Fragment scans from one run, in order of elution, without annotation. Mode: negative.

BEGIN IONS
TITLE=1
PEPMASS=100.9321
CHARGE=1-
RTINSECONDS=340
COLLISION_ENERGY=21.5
54.958 5
100.932 999
END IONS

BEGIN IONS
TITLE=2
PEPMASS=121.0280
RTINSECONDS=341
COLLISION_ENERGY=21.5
51.421 42
58.094 40
71.224 53
71.225 77
71.229 179
100.834 51
121.028 999
END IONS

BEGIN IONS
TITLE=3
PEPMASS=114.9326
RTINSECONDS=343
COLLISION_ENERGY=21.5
68.994 106
97.930 110
99.924 681
114.933 999
END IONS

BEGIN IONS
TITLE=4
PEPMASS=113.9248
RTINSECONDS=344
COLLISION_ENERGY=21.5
68.994 257
69.998 265
77.034 17
97.930 108
113.925 999
END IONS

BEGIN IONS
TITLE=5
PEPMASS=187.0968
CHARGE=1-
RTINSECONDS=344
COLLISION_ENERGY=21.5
98.938 67
113.925 146
116.927 47
125.096 368
140.883 42
142.897 66
142.929 43
143.898 58
158.892 83
159.892 123
187.097 999
END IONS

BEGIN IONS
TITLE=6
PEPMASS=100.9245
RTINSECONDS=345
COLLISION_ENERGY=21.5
66.096 12
81.030 13
100.924 999
END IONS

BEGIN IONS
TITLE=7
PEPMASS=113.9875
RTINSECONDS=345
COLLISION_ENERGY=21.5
53.913 68
54.982 65
68.994 999
69.998 985
71.048 394
71.051 89
97.930 417
113.987 196
END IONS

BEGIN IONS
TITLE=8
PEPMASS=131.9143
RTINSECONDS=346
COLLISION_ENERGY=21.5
99.924 141
100.932 52
115.919 999
END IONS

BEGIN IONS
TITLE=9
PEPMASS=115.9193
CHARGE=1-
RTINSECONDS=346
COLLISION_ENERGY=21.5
70.570 27
99.924 92
115.919 999
END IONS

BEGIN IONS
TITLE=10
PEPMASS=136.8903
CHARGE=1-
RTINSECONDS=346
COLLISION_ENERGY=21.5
50.024 27
70.956 136
70.960 65
93.033 36
93.044 42
136.890 999
END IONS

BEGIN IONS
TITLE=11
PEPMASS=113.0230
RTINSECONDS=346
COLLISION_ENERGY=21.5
68.994 999
END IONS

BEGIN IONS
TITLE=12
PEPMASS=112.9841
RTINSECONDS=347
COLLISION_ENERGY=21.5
68.994 999
112.984 110
END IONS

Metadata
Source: Solanum lycopersicum
MS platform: Thermo Q Exactive Plus Orbitrap
Treatment: control (no waterlogging)
Method: C30 reversed phase, negative mode
Material: roots
Strain: Moneymaker
Extract: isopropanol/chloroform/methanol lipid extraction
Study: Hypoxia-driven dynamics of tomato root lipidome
